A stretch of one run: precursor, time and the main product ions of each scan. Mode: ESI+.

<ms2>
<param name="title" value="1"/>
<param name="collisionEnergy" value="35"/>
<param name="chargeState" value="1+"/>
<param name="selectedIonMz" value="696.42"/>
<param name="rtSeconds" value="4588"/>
<masses>323.18 337.49 354.99 499.28 516.60 561.59 661.28 666.64 677.57 678.53</masses>
<heights>200 652 999 825 206 213 993 252 307 550</heights>
</ms2>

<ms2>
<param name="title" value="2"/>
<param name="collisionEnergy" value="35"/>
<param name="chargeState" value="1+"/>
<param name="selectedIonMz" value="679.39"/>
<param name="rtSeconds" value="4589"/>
<masses>281.23 321.07 529.39 546.20 547.12 559.16 603.09 636.96 637.67 661.16</masses>
<heights>330 456 273 279 602 406 502 338 999 697</heights>
</ms2>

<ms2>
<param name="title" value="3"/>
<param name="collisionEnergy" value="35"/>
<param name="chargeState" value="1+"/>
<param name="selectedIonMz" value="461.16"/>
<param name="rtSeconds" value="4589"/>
<masses>161.02 176.86 199.09 291.07 295.12 323.17 337.20 415.29 429.28 443.20</masses>
<heights>54 31 45 452 25 753 26 27 999 65</heights>
</ms2>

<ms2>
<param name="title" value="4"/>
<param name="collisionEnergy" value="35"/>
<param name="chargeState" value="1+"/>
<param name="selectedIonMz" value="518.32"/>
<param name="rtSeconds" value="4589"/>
<masses>183.99 185.06 500.44 501.34</masses>
<heights>999 266 77 670</heights>
</ms2>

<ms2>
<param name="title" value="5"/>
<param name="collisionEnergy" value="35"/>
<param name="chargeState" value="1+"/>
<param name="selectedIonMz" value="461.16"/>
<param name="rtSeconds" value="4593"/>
<masses>136.89 160.93 199.20 291.09 295.23 323.21 380.33 387.07 429.16 443.31</masses>
<heights>24 120 25 304 25 999 21 31 605 64</heights>
</ms2>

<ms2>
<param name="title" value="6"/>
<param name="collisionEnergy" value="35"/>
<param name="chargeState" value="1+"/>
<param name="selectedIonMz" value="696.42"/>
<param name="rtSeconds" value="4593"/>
<masses>355.20 499.42 516.45 638.80 642.26 655.11 661.44 673.75 677.16 678.48</masses>
<heights>488 584 214 260 271 233 456 437 593 999</heights>
</ms2>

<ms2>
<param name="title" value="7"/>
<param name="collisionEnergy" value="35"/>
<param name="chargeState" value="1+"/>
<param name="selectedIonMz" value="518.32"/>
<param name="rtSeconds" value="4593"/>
<masses>183.97 185.04 500.41 501.33</masses>
<heights>999 283 29 835</heights>
</ms2>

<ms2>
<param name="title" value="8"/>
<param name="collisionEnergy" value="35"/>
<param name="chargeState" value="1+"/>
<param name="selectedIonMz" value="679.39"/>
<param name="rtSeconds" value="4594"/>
<masses>253.21 280.24 351.40 546.16 558.56 579.91 643.27 660.86 661.52 676.29</masses>
<heights>263 405 278 283 394 270 253 999 591 270</heights>
</ms2>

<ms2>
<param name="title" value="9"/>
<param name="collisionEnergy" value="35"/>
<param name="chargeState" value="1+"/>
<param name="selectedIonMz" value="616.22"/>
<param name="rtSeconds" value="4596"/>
<masses>291.16 323.09 447.37 460.85 553.00 556.39 557.45 569.92 598.07 599.08</masses>
<heights>275 623 27 999 34 41 29 40 110 55</heights>
</ms2>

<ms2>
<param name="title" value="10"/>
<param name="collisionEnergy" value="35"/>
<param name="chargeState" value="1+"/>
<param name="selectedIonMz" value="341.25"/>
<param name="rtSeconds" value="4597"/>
<masses>307.18 325.21</masses>
<heights>39 999</heights>
</ms2>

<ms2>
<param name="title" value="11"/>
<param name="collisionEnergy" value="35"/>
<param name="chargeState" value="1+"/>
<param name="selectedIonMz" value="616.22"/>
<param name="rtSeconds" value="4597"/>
<masses>263.03 292.25 323.43 324.23 461.03 461.87 558.72 571.49 598.93 599.56</masses>
<heights>142 143 761 338 471 999 190 136 400 136</heights>
</ms2>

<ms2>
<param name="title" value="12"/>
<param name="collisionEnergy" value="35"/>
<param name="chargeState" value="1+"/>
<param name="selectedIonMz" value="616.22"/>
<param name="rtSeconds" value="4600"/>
<masses>265.02 291.19 323.19 460.23 460.87 557.23 558.08 597.42 598.33 599.31</masses>
<heights>24 271 999 212 999 35 31 68 79 136</heights>
</ms2>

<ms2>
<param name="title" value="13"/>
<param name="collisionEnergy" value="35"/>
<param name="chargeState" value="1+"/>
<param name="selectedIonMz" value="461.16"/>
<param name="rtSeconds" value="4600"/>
<masses>137.03 160.94 161.93 291.07 292.10 323.09 324.18 399.16 430.25 443.63</masses>
<heights>21 76 54 131 298 411 999 24 39 18</heights>
</ms2>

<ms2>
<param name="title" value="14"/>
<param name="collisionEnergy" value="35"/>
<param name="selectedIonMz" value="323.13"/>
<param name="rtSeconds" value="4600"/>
<masses>133.00 137.00 160.99 199.06 259.12 263.19 291.07 292.23 295.12 308.18</masses>
<heights>26 65 742 120 68 40 999 24 70 24</heights>
</ms2>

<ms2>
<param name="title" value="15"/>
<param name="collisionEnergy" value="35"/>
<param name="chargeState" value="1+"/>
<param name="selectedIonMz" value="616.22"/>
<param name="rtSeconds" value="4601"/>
<masses>290.83 291.83 323.16 324.05 460.90 461.92 478.20 563.65 599.03 600.28</masses>
<heights>159 283 714 768 460 999 177 134 798 350</heights>
</ms2>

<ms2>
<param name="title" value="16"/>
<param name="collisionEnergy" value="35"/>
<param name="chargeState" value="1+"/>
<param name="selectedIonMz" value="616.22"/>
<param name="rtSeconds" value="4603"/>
<masses>291.12 323.14 333.05 460.27 460.93 530.32 557.34 569.06 597.53 599.23</masses>
<heights>180 813 15 141 999 13 18 13 29 16</heights>
</ms2>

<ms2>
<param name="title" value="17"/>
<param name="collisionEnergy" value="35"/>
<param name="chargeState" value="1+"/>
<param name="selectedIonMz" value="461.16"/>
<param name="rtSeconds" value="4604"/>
<masses>136.87 160.91 161.95 291.09 292.10 323.10 324.13 430.14 444.12</masses>
<heights>32 89 42 173 289 446 999 14 11</heights>
</ms2>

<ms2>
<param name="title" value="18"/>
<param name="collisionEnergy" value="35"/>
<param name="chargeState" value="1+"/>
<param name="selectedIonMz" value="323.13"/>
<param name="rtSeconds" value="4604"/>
<masses>104.88 133.02 136.98 160.95 199.07 259.06 263.14 291.10 292.20 295.09</masses>
<heights>19 27 53 712 114 72 46 999 30 73</heights>
</ms2>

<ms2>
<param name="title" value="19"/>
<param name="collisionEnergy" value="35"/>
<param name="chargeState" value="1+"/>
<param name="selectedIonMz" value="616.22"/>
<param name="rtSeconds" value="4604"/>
<masses>323.15 324.25 355.29 460.65 461.70 558.57 581.51 599.21 600.05 602.26</masses>
<heights>385 456 181 167 999 254 218 754 131 145</heights>
</ms2>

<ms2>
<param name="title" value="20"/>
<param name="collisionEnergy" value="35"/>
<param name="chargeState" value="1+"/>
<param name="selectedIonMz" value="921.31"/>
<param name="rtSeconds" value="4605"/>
<masses>347.12 475.24 507.35 590.33 613.33 645.31 751.25 782.62 783.30 889.32</masses>
<heights>30 30 64 30 39 999 122 68 290 33</heights>
</ms2>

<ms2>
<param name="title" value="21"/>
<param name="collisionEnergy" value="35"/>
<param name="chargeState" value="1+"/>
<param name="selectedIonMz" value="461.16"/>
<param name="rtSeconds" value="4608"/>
<masses>136.94 138.00 160.98 161.99 291.11 292.11 323.13 324.10 429.43 430.27</masses>
<heights>34 19 83 42 160 312 450 999 11 24</heights>
</ms2>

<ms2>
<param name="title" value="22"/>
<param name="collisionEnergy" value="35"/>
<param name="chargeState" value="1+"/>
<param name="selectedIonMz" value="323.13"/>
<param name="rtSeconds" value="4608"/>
<masses>133.01 136.91 161.02 199.01 259.12 263.11 291.09 292.15 295.08 308.01</masses>
<heights>29 77 721 109 65 40 999 23 71 28</heights>
</ms2>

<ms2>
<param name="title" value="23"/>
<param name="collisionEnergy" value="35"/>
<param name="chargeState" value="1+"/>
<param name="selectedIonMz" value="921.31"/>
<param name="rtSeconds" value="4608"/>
<masses>521.28 590.46 591.26 603.16 613.25 617.26 645.31 751.25 783.12 889.17</masses>
<heights>47 29 47 32 49 28 999 67 295 62</heights>
</ms2>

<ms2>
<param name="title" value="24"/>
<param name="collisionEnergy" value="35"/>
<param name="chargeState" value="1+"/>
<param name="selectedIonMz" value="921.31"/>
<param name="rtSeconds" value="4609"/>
<masses>590.24 614.23 645.22 646.32 751.13 752.18 783.08 784.17 889.32 890.26</masses>
<heights>30 79 999 983 34 59 378 326 34 51</heights>
</ms2>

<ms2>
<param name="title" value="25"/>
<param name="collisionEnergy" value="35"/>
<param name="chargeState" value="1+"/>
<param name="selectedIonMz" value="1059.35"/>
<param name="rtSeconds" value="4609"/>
<masses>303.18 868.02 921.51 1009.17</masses>
<heights>164 476 999 379</heights>
</ms2>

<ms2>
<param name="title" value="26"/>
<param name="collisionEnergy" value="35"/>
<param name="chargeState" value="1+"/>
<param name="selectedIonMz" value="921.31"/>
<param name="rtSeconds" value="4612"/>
<masses>297.26 507.24 521.29 590.27 603.35 613.35 645.31 751.24 783.24 889.32</masses>
<heights>28 32 24 36 28 41 999 56 315 35</heights>
</ms2>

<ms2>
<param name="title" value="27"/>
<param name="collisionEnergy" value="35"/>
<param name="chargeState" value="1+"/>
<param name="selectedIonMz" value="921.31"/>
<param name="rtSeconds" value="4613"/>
<masses>483.61 604.35 613.28 645.29 646.25 751.24 752.23 783.15 784.19 889.42</masses>
<heights>46 54 42 999 614 81 52 265 267 61</heights>
</ms2>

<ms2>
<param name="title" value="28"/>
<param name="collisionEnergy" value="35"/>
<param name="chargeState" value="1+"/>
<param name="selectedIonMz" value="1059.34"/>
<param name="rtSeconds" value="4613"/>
<masses>353.14 533.53 613.21 733.18 751.64 783.26 921.24 978.40 1025.54 1042.17</masses>
<heights>271 368 283 511 139 497 999 334 701 501</heights>
</ms2>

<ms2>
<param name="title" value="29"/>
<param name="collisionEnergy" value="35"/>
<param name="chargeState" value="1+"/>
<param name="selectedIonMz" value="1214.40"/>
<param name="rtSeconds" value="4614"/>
<masses>613.24 866.05 1033.63 1034.53</masses>
<heights>182 562 313 999</heights>
</ms2>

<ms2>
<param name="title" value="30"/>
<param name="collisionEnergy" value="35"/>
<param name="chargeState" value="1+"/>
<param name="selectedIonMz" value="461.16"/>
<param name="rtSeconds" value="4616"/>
<masses>137.00 160.91 198.97 291.11 323.11 429.22 443.31</masses>
<heights>34 96 16 310 999 28 10</heights>
</ms2>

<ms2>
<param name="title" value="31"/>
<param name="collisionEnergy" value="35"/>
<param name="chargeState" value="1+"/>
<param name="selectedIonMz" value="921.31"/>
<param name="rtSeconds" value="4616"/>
<masses>297.15 486.13 521.68 591.21 613.28 614.41 645.25 646.28 783.34 784.20</masses>
<heights>95 61 82 109 75 57 868 999 367 423</heights>
</ms2>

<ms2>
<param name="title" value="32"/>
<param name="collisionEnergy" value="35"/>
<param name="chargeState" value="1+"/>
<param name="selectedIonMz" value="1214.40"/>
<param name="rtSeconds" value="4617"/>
<masses>365.48 717.37 797.74 1178.50 1195.89</masses>
<heights>434 427 323 554 999</heights>
</ms2>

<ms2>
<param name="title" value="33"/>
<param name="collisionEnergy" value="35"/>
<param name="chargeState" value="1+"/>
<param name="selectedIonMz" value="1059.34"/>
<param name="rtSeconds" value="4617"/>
<masses>368.42 645.55 743.64 778.66 783.29 813.32 1023.67</masses>
<heights>539 329 403 363 999 262 893</heights>
</ms2>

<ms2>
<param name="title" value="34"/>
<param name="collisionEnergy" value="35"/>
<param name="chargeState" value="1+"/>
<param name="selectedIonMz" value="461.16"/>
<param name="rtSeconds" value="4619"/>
<masses>136.91 160.99 291.10 323.12 429.18</masses>
<heights>32 90 306 999 42</heights>
</ms2>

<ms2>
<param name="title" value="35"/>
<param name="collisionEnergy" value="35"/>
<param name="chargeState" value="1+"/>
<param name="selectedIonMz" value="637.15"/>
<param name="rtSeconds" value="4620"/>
<masses>260.25 290.99 323.12 361.04 499.07 618.58</masses>
<heights>12 44 119 72 999 16</heights>
</ms2>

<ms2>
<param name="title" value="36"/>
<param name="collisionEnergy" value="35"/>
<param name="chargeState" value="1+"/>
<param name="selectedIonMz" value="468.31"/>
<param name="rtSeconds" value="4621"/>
<masses>183.99 450.32</masses>
<heights>354 999</heights>
</ms2>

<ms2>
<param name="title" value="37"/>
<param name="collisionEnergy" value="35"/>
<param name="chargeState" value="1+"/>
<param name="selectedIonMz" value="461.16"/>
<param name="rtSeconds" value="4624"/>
<masses>136.94 161.07 199.09 291.09 295.15 323.19 429.20 443.23</masses>
<heights>25 79 27 310 11 999 256 25</heights>
</ms2>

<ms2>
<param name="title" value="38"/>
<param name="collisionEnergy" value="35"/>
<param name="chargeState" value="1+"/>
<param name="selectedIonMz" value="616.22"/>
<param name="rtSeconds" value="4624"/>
<masses>238.98 291.09 323.15 460.79 557.29 558.33 569.94 579.24 598.36 599.18</masses>
<heights>32 205 920 999 648 221 25 32 122 73</heights>
</ms2>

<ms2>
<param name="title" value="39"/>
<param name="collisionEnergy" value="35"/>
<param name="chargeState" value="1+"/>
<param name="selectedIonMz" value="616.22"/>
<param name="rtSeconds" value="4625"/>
<masses>323.20 324.19 397.37 460.89 462.03 515.36 558.22 598.70 599.44 600.37</masses>
<heights>309 528 132 243 691 212 999 143 330 114</heights>
</ms2>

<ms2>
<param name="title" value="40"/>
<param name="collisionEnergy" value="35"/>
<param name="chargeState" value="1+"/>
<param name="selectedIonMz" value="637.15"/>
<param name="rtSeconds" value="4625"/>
<masses>259.61 291.20 323.13 360.98 461.05 498.95 619.35</masses>
<heights>10 61 115 99 17 999 14</heights>
</ms2>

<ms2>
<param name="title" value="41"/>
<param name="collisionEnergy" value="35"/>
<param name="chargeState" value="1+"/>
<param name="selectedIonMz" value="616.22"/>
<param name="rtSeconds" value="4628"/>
<masses>291.09 323.24 460.89 557.18 558.33 570.40 571.47 581.01 598.36 599.31</masses>
<heights>183 509 719 999 361 38 30 68 141 58</heights>
</ms2>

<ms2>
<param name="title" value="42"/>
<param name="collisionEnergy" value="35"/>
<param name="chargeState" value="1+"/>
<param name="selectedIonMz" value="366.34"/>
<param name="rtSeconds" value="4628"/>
<masses>307.23</masses>
<heights>999</heights>
</ms2>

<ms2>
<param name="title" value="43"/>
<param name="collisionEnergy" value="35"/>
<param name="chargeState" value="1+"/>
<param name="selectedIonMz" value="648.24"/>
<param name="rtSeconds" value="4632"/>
<masses>199.06 323.03 461.02 475.39 492.78 587.48 591.48 619.07 629.77 630.54</masses>
<heights>28 84 999 35 82 36 36 86 85 79</heights>
</ms2>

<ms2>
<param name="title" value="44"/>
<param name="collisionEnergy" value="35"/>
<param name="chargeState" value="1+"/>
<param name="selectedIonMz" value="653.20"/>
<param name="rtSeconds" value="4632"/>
<masses>193.04 199.09 258.98 291.19 323.14 330.77 353.12 515.21 609.24 635.44</masses>
<heights>225 38 23 164 151 26 74 999 22 27</heights>
</ms2>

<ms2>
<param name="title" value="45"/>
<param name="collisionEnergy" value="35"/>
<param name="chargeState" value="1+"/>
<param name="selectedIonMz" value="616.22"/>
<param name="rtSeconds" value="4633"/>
<masses>323.17 460.92 513.53 543.31 544.23 557.20 558.33 597.57 598.64 599.40</masses>
<heights>186 276 59 64 52 999 320 85 162 37</heights>
</ms2>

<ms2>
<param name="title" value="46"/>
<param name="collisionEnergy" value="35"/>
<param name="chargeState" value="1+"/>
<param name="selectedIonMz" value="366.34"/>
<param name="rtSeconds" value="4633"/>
<masses>108.91 307.25</masses>
<heights>11 999</heights>
</ms2>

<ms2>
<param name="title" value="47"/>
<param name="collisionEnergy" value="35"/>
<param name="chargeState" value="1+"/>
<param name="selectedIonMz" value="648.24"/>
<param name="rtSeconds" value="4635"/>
<masses>273.28 290.78 323.08 461.07 476.28 492.76 499.53 599.21 611.80 630.87</masses>
<heights>40 86 171 999 39 54 52 63 83 74</heights>
</ms2>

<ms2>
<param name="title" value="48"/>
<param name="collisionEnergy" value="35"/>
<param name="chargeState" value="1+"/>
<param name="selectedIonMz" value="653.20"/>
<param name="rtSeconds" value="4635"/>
<masses>192.96 259.07 291.17 321.00 323.23 330.90 353.09 515.20 609.29 635.51</masses>
<heights>223 15 174 22 155 99 68 999 25 20</heights>
</ms2>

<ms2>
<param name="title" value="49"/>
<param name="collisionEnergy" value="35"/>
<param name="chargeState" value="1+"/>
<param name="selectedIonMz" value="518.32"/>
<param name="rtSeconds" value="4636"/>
<masses>183.98 500.32</masses>
<heights>999 488</heights>
</ms2>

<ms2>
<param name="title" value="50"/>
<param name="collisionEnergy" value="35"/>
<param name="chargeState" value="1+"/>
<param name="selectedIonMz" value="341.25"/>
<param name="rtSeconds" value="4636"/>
<masses>108.92 247.20 307.21 325.18</masses>
<heights>11 13 40 999</heights>
</ms2>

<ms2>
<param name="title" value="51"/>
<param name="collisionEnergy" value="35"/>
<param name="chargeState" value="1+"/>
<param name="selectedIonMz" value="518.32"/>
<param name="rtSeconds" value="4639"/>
<masses>183.98 500.35</masses>
<heights>999 660</heights>
</ms2>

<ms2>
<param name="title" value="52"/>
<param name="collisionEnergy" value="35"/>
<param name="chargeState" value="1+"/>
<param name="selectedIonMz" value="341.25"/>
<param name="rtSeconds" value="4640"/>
<masses>247.22 307.17 325.17</masses>
<heights>20 30 999</heights>
</ms2>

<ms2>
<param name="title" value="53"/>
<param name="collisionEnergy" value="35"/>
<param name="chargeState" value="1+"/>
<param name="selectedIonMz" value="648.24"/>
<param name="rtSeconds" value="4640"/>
<masses>217.21 326.63 461.10 492.82 524.24 592.60 612.38 617.00 619.31 629.44</masses>
<heights>50 57 999 150 66 79 57 54 66 83</heights>
</ms2>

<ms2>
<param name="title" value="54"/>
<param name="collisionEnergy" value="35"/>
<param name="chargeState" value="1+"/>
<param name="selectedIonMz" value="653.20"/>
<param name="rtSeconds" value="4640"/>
<masses>193.10 291.07 323.06 330.36 331.06 353.13 515.15 618.29 634.71 635.53</masses>
<heights>267 221 133 22 44 101 999 25 36 64</heights>
</ms2>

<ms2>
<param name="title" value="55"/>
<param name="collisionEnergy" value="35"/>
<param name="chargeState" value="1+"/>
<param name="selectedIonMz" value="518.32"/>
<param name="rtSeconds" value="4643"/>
<masses>165.97 183.97 500.37</masses>
<heights>14 999 991</heights>
</ms2>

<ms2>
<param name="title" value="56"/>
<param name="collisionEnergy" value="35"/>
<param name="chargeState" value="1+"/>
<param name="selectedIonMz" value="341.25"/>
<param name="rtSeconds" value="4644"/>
<masses>247.21 307.30 325.21</masses>
<heights>16 33 999</heights>
</ms2>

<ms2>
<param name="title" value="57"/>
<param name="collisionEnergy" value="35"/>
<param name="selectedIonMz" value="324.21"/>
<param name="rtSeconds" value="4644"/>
<masses>161.02 161.95 212.00 268.11 292.04 306.23</masses>
<heights>11 12 31 999 24 11</heights>
</ms2>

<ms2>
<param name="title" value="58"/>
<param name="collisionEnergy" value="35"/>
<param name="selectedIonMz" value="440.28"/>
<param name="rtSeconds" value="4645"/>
<masses>230.07 299.33 336.98 377.22 422.25 425.86</masses>
<heights>13 999 11 20 78 15</heights>
</ms2>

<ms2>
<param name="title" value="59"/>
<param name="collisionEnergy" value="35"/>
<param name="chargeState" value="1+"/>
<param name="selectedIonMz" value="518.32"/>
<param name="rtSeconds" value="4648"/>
<masses>183.98 184.98 336.27 501.33</masses>
<heights>355 94 18 999</heights>
</ms2>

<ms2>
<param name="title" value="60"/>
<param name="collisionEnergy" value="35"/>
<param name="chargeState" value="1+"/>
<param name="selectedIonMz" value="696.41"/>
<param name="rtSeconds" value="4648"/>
<masses>245.37 305.24 337.30 355.13 470.08 494.42 499.38 516.68 678.29 679.14</masses>
<heights>243 216 686 999 257 233 229 579 619 403</heights>
</ms2>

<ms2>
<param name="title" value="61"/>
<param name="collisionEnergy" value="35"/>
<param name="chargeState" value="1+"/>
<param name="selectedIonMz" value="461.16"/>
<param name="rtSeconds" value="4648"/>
<masses>160.90 255.28 291.15 313.22 323.16 397.67 415.11 429.13 443.10 461.20</masses>
<heights>81 46 266 32 999 55 34 382 192 46</heights>
</ms2>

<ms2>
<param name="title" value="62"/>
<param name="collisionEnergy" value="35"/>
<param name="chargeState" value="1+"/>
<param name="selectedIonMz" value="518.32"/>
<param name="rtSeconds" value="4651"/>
<masses>184.05 185.08 501.26</masses>
<heights>294 81 999</heights>
</ms2>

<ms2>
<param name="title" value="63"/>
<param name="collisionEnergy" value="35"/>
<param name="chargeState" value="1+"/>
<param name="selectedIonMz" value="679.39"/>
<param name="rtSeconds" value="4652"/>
<masses>320.12 419.59 453.76 465.53 493.60 509.11 607.58 632.55 652.42 661.40</masses>
<heights>585 377 272 277 300 266 326 388 300 999</heights>
</ms2>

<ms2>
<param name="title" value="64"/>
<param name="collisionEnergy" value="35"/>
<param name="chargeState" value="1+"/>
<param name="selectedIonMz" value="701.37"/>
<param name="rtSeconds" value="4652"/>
<masses>347.08 421.32 539.39 540.41 683.33</masses>
<heights>58 20 999 192 13</heights>
</ms2>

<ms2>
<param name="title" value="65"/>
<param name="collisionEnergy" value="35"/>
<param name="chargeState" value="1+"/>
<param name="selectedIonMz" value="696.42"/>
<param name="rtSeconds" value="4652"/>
<masses>337.49 355.11 356.19 500.36 517.24 623.60 661.49 662.42 679.24 680.17</masses>
<heights>361 500 579 422 500 326 634 999 979 358</heights>
</ms2>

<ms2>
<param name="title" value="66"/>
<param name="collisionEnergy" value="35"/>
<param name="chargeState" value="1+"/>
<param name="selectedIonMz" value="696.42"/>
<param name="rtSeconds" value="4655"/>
<masses>263.15 337.27 355.20 499.41 516.06 516.91 661.19 677.33 678.36 679.14</masses>
<heights>204 311 999 240 74 387 152 90 201 154</heights>
</ms2>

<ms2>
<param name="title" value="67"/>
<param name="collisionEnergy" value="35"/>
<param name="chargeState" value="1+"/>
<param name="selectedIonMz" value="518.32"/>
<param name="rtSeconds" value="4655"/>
<masses>183.95 184.99 500.35 501.36</masses>
<heights>426 65 517 999</heights>
</ms2>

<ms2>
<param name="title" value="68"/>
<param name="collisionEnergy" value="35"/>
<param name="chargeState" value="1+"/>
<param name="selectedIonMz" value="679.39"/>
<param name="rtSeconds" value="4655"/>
<masses>293.24 352.86 409.37 416.04 419.26 422.34 619.35 635.77 643.81 661.25</masses>
<heights>192 138 138 135 233 133 129 148 154 999</heights>
</ms2>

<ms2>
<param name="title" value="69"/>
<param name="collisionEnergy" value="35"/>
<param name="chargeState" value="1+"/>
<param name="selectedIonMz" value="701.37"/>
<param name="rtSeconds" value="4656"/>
<masses>347.14 421.18 539.37 540.33</masses>
<heights>44 19 999 169</heights>
</ms2>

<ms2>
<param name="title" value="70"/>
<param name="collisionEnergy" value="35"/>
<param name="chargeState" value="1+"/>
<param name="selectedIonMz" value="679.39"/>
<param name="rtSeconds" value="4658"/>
<masses>281.29 394.74 499.51 517.05 553.23 605.35 633.23 651.55 660.39 662.93</masses>
<heights>493 633 685 999 509 700 632 579 595 520</heights>
</ms2>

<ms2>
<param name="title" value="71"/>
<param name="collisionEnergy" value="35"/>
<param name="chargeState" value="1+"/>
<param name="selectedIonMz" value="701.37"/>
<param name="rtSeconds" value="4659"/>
<masses>347.08 421.16 539.36 540.46</masses>
<heights>39 18 999 189</heights>
</ms2>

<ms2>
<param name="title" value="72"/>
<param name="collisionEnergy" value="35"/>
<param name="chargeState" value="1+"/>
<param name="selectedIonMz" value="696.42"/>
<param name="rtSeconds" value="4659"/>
<masses>355.08 356.15 453.36 499.54 500.40 516.79 517.91 662.20 678.85 679.97</masses>
<heights>806 999 271 439 378 920 272 414 555 320</heights>
</ms2>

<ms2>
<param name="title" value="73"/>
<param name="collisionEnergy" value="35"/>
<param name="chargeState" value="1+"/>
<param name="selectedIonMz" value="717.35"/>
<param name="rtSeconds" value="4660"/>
<masses>330.36 400.40 421.52 555.36 635.49 643.50 663.32 679.84 683.37 698.83</masses>
<heights>193 260 200 999 209 428 189 298 208 887</heights>
</ms2>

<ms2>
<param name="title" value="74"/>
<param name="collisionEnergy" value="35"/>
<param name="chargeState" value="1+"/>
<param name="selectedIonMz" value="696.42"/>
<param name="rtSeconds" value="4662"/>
<masses>253.02 337.36 355.16 356.04 500.45 516.65 517.58 559.12 662.46 679.32</masses>
<heights>228 266 283 433 244 358 241 289 354 999</heights>
</ms2>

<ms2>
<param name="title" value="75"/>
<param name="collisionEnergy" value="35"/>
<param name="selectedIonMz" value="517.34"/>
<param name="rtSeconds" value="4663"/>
<masses>207.04 409.38 412.52 413.86 429.11 456.29 458.59 461.09 474.16 499.48</masses>
<heights>636 414 477 370 312 573 758 984 432 999</heights>
</ms2>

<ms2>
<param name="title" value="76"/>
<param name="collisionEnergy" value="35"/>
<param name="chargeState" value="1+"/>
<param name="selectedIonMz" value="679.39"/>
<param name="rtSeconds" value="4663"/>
<masses>437.16 581.29 594.38 620.31 633.40 637.79 644.20 661.20 663.18 679.69</masses>
<heights>834 274 253 999 261 288 355 343 512 527</heights>
</ms2>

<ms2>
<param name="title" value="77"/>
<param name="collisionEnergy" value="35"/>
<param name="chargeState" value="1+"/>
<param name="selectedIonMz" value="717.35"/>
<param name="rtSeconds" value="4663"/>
<masses>341.11 366.04 455.25 489.32 518.83 555.50 586.40 649.66 681.21 698.58</masses>
<heights>204 276 264 387 170 999 230 182 232 597</heights>
</ms2>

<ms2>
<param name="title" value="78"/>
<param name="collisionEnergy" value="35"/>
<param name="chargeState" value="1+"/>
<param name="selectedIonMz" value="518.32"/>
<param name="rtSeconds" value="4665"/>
<masses>184.05 500.37</masses>
<heights>319 999</heights>
</ms2>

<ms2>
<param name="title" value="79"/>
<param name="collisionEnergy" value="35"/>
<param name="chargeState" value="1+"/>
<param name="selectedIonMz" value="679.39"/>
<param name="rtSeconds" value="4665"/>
<masses>215.37 417.35 437.12 471.56 517.51 589.47 635.35 644.71 661.39 662.07</masses>
<heights>270 495 280 539 600 398 308 999 393 634</heights>
</ms2>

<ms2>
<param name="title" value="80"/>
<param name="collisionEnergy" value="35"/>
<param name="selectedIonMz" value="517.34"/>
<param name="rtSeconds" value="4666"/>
<masses>184.21 202.13 249.13 362.15 370.15 402.06 499.34 500.54 508.22 510.76</masses>
<heights>295 352 999 449 548 276 632 591 594 563</heights>
</ms2>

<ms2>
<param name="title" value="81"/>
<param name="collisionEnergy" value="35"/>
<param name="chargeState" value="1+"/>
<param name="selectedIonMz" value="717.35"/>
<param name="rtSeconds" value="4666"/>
<masses>293.14 455.08 547.54 555.46 573.18 625.19 638.05 698.42 699.31 702.44</masses>
<heights>174 311 133 999 233 140 165 344 283 144</heights>
</ms2>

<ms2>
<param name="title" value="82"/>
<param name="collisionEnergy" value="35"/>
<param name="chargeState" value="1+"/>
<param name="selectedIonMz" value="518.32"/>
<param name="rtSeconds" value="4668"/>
<masses>183.97 500.35</masses>
<heights>328 999</heights>
</ms2>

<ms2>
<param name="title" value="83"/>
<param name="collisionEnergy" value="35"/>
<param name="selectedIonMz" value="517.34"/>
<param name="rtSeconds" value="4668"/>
<masses>313.02 355.41 458.85 459.58 471.67 485.88 495.70 498.47 499.38 517.33</masses>
<heights>999 427 806 493 790 369 824 547 565 553</heights>
</ms2>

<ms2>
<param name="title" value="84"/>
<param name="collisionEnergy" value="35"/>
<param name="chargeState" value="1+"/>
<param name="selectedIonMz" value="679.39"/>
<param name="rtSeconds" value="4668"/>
<masses>205.34 359.15 401.30 518.43 521.27 525.12 542.25 552.28 644.84 652.36</masses>
<heights>357 593 666 999 260 316 689 868 401 601</heights>
</ms2>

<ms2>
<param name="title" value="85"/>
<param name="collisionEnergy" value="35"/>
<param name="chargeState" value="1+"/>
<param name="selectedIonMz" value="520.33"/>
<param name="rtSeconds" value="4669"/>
<masses>183.97 184.97 186.05 335.32 500.48 501.49 502.36</masses>
<heights>358 122 70 40 41 417 999</heights>
</ms2>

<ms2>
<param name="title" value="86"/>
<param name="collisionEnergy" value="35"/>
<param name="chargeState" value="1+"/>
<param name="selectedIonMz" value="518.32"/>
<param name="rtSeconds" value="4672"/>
<masses>184.04 500.36</masses>
<heights>372 999</heights>
</ms2>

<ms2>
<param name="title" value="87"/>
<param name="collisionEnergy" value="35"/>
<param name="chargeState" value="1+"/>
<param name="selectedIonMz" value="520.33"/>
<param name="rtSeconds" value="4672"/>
<masses>183.98 185.01 186.00 335.38 500.72 501.37 502.45</masses>
<heights>405 135 58 60 70 691 999</heights>
</ms2>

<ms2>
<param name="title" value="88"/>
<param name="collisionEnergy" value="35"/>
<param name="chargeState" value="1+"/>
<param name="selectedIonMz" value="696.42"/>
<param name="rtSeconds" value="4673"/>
<masses>263.09 357.05 359.32 517.80 520.96 536.54 617.32 617.94 679.65 680.53</masses>
<heights>27 40 722 27 32 431 999 275 36 124</heights>
</ms2>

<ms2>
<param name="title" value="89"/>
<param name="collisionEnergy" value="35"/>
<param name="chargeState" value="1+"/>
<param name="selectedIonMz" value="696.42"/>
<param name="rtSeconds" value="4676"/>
<masses>245.19 263.27 337.30 355.05 499.25 516.57 661.19 677.57 678.50 679.32</masses>
<heights>122 179 343 999 167 328 148 67 243 70</heights>
</ms2>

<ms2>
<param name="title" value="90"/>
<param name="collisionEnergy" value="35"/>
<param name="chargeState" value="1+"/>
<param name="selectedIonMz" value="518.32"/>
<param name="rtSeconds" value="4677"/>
<masses>183.98 185.04 500.34 501.36</masses>
<heights>495 70 524 999</heights>
</ms2>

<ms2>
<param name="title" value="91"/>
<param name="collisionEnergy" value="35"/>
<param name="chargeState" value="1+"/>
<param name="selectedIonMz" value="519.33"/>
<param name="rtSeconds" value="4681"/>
<masses>183.97 185.05 501.28</masses>
<heights>265 63 999</heights>
</ms2>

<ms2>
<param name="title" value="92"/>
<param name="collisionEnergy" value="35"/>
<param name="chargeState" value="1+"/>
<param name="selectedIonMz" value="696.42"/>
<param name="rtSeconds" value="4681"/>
<masses>245.18 263.18 337.33 355.14 499.38 516.56 661.27 677.47 678.49 679.26</masses>
<heights>339 295 655 999 231 471 136 220 513 177</heights>
</ms2>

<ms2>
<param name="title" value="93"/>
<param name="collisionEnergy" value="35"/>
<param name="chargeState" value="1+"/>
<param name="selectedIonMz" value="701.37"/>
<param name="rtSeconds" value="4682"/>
<masses>347.15 421.27 539.35 540.36 683.28</masses>
<heights>22 15 999 193 33</heights>
</ms2>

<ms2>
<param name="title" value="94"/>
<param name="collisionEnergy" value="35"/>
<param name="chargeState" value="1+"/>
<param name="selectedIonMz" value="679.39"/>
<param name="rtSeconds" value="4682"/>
<masses>411.18 465.38 471.28 600.95 605.76 618.82 619.70 635.08 645.25 661.40</masses>
<heights>368 379 665 423 371 999 490 560 406 904</heights>
</ms2>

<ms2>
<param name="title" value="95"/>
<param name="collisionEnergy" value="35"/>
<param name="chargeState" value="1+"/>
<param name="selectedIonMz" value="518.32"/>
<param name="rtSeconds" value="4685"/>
<masses>183.98 184.96 500.37 501.35</masses>
<heights>404 70 293 999</heights>
</ms2>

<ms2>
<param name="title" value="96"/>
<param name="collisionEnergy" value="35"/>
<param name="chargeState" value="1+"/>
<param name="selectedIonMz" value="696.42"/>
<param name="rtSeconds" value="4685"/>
<masses>245.34 263.29 337.23 355.03 499.39 516.50 517.12 661.06 677.88 678.70</masses>
<heights>157 166 237 999 123 265 104 206 174 477</heights>
</ms2>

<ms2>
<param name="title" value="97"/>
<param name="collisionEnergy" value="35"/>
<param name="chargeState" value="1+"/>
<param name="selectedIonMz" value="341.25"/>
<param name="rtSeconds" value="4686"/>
<masses>247.29 307.23 325.21</masses>
<heights>11 38 999</heights>
</ms2>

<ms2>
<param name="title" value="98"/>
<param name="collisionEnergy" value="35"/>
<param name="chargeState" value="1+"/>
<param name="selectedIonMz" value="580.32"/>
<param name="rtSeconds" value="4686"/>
<masses>164.03 244.10 337.26 408.35 478.37 498.89 526.39 543.69 544.45 562.21</masses>
<heights>42 49 830 34 34 28 96 35 54 999</heights>
</ms2>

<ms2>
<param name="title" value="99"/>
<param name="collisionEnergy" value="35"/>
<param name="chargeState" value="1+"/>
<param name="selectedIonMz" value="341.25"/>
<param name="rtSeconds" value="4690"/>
<masses>247.21 307.31 325.23</masses>
<heights>17 38 999</heights>
</ms2>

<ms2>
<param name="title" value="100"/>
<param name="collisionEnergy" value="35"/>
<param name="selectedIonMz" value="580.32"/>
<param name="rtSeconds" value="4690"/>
<masses>163.93 244.13 337.34 435.76 460.22 490.56 526.28 534.12 544.34 562.20</masses>
<heights>31 26 836 43 36 46 123 22 85 999</heights>
</ms2>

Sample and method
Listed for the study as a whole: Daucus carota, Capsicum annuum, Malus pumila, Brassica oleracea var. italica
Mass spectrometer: LTQ-FT (Thermo Fisher Scientific)
Sample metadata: organism: Daucus carota; isolate: KDRI2022_SE62_KP003; tissue: root
Study: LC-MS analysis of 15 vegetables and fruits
